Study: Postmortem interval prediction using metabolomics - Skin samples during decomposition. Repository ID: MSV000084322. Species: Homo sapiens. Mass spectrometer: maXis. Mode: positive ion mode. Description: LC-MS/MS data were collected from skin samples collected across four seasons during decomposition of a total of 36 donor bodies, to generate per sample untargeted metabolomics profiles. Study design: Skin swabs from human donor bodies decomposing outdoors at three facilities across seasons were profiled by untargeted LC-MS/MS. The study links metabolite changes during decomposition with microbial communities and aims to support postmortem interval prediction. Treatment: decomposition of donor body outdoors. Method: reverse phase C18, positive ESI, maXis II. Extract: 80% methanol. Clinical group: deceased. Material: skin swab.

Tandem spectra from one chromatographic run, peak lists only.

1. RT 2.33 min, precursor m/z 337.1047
118.094 93
243.062 87
285.966 70
293.010 75
331.214 100

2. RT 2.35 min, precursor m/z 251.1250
201.112 100
216.063 95
223.082 78

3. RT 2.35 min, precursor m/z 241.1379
100.103 6
109.096 10
163.080 23
207.142 18
209.034 8
223.066 13
225.142 12
241.140 100

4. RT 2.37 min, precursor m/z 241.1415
97.032 16
97.071 16
127.069 17
141.045 9
149.088 15
177.078 6
195.179 24
222.105 17
223.112 12
225.110 11
225.956 7
226.084 11
241.140 100

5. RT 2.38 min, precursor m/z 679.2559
106.036 5
163.083 9
215.020 2
227.052 5
285.132 5
337.037 6
337.101 33
338.027 7
338.070 13
338.110 11
345.159 5
363.778 4
365.047 8
365.140 100
366.067 9
366.144 39
367.100 6
373.959 3
464.116 8
489.097 4
491.162 4
570.159 4
676.234 4
677.266 6

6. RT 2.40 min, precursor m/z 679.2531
150.056 7
161.005 6
163.082 6
171.027 5
194.053 6
254.100 5
315.134 6
328.154 1
331.101 4
337.106 65
338.086 7
338.124 14
343.172 5
362.124 4
365.138 100
366.140 44
366.200 2
367.105 8
377.106 2
383.155 4
399.113 9
411.193 7
518.224 4
638.224 2

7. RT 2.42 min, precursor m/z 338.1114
165.071 78
171.106 100
235.174 80
259.231 37
280.145 51
318.110 92
319.100 41

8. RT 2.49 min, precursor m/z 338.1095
189.049 15
240.106 13
265.147 19
297.126 9
303.115 12
307.168 11
338.109 100

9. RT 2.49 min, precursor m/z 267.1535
123.083 60
185.120 100
191.107 89
206.093 81
221.041 81
249.032 54
249.051 77
249.075 51
249.110 77
250.105 68
251.208 73
251.244 33

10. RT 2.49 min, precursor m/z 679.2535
181.047 6
243.045 6
253.079 4
263.152 8
299.117 4
300.123 8
332.962 5
335.087 4
335.116 4
337.055 10
337.105 45
337.172 5
338.068 4
338.101 11
355.132 5
357.195 5
363.144 3
364.148 4
364.940 4
365.128 100
366.094 6
366.137 29
367.217 4
397.167 5
441.140 4
601.120 4
633.989 4
677.225 4

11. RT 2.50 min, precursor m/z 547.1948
163.083 22
193.089 22
199.134 18
232.160 14
233.078 49
249.080 20
252.077 13
261.107 14
269.028 16
283.098 15
283.140 22
285.144 16
291.110 24
307.069 13
315.112 22
337.007 9
337.103 100
337.901 8
338.007 33
338.096 26
338.757 4
339.152 14
347.162 12
387.114 12
511.165 14
537.205 13

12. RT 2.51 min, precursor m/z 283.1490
137.130 20
147.095 22
157.109 19
167.058 7
193.191 13
210.111 22
247.216 15
251.062 20
265.114 12
265.148 43
283.153 100

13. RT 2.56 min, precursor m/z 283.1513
95.094 28
97.104 18
105.026 6
129.087 22
149.139 13
153.112 12
157.085 16
188.120 14
215.031 16
260.031 5
265.151 16
267.085 15
280.802 12
283.149 100

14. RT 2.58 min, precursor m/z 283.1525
95.043 61
97.065 71
99.050 84
125.130 80
143.099 66
211.100 61
221.238 100
236.124 67
242.107 57
247.255 21
264.104 23
265.124 24
265.197 76
265.251 70
269.007 77
281.147 77

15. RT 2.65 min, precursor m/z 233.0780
155.198 100
176.095 69
215.025 69
218.145 22

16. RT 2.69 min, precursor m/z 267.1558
155.063 4
157.065 14
162.083 5
172.059 3
173.031 4
175.145 7
176.070 4
178.098 3
189.090 4
191.072 5
193.053 5
204.076 5
206.106 7
207.090 4
219.102 4
221.106 5
224.202 3
231.102 13
232.086 5
237.064 4
244.027 3
248.121 4
249.064 14
249.113 84
249.151 8
250.096 8
250.123 6
267.155 100

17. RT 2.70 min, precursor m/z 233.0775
93.070 15
173.096 11
217.071 21
217.105 12
233.074 100

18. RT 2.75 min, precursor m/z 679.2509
163.067 4
219.093 3
279.131 3
295.084 4
311.168 3
313.093 3
314.089 5
315.094 6
323.191 2
328.075 3
336.947 4
337.105 50
338.067 3
338.110 12
339.101 3
357.038 3
357.143 3
361.210 4
365.053 6
365.135 100
366.144 20
367.125 3
367.159 3
368.144 3
383.208 4
384.256 3
543.147 3
628.134 3

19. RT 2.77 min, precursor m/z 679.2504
162.077 9
167.057 5
202.965 4
251.158 4
283.087 5
313.905 5
315.049 3
336.993 4
337.055 9
337.109 36
338.049 6
338.096 3
338.121 6
365.068 11
365.133 100
366.099 8
366.138 15
367.130 9
369.196 3
385.176 6
396.168 4
402.034 4
439.110 6
443.103 4
449.143 5
535.185 4
597.898 4
677.272 4

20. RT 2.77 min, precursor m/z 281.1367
97.097 88
125.018 80
136.088 92
143.111 71
149.121 50
151.077 74
167.060 76
177.097 58
181.090 92
183.128 64
189.098 88
191.183 97
217.177 100
219.104 32
221.119 61
251.104 65
251.135 29
261.046 50
263.230 73
265.145 83

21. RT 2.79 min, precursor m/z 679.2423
150.977 5
163.077 7
164.081 10
166.063 5
171.079 6
237.083 7
243.115 6
254.143 7
255.124 5
313.166 5
317.178 5
321.127 5
325.064 5
331.158 5
336.149 5
337.088 50
338.098 9
353.148 8
365.083 7
365.137 100
366.016 8
366.142 25
367.138 12
369.170 5
383.199 6
436.037 5
463.006 5
629.261 5

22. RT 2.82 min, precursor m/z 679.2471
96.044 5
119.073 7
163.071 8
167.042 5
181.037 5
208.040 4
209.067 5
249.116 12
271.084 6
283.161 4
285.078 7
329.136 4
336.998 5
337.033 10
337.101 45
337.157 5
338.092 15
339.082 5
362.048 6
363.881 7
365.137 100
366.141 31
367.203 5
421.113 5
423.162 4
454.196 6
523.126 5
555.150 5

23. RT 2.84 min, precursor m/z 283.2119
111.081 14
112.051 19
112.089 73
115.076 12
119.092 21
123.043 48
139.076 23
145.048 19
163.126 13
167.039 17
169.104 16
171.137 31
199.147 12
199.175 17
207.105 11
221.230 19
223.093 12
229.117 11
239.042 15
249.156 19
264.976 16
265.148 16
265.201 16
265.256 21
267.185 33
283.209 100

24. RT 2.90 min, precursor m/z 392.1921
160.032 8
168.024 5
172.067 7
174.072 5
181.124 3
186.068 8
189.062 4
195.103 6
214.099 5
215.992 3
219.092 4
221.045 3
221.070 3
242.148 4
247.074 4
250.069 4
260.150 100
261.153 10
262.138 5
273.076 4
273.142 5
286.166 5
312.101 4
315.138 5
357.147 3
373.128 4
390.248 3
392.197 52

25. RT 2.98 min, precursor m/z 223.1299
97.068 9
105.034 7
139.041 7
147.121 6
159.104 6
167.107 12
187.115 5
205.125 9
206.085 6
206.148 5
207.127 10
208.020 7
221.001 9
223.130 100

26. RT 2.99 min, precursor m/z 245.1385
93.063 6
115.069 6
125.091 8
171.090 9
183.101 4
189.106 24
189.217 8
190.118 9
194.074 4
209.084 10
209.155 6
211.136 7
226.123 4
227.086 12
227.125 14
228.127 3
228.156 7
228.178 9
229.158 5
245.135 100

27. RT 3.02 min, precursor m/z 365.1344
118.055 9
128.077 7
164.058 5
181.043 9
193.032 10
198.114 15
228.997 11
236.125 4
249.099 3
267.133 7
276.138 5
294.206 10
295.082 9
321.211 7
330.211 6
339.236 7
341.170 4
349.706 4
363.136 7
363.178 7
365.131 100

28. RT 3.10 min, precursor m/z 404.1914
95.036 16
101.023 16
125.097 19
160.080 15
163.079 21
164.076 16
167.070 24
167.110 35
168.993 25
195.102 16
205.123 19
219.095 19
233.064 16
245.045 23
261.044 16
263.158 20
272.151 100
273.144 25
273.173 33
287.154 20
319.099 19
333.243 16
339.176 19
349.214 16
367.228 16
375.192 15
402.145 16
402.177 16

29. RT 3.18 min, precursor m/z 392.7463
89.060 37
121.084 22
133.081 100
149.021 25
164.086 58
177.109 79
178.099 16
188.087 16
192.073 20
195.073 16
196.053 14
197.029 19
201.147 13
207.137 28
221.145 14
223.116 15
239.136 16
262.126 16
262.160 35
283.180 19
287.160 21
299.114 15
309.179 17
347.197 32
353.214 29
373.111 16
374.208 14
391.154 25

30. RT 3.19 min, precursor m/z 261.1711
97.066 17
165.129 17
167.111 17
183.107 17
183.137 100
203.025 24
209.092 14
220.173 15
225.108 15
225.154 22
227.167 48
228.139 16
243.085 20
243.128 43
243.159 42
245.144 36
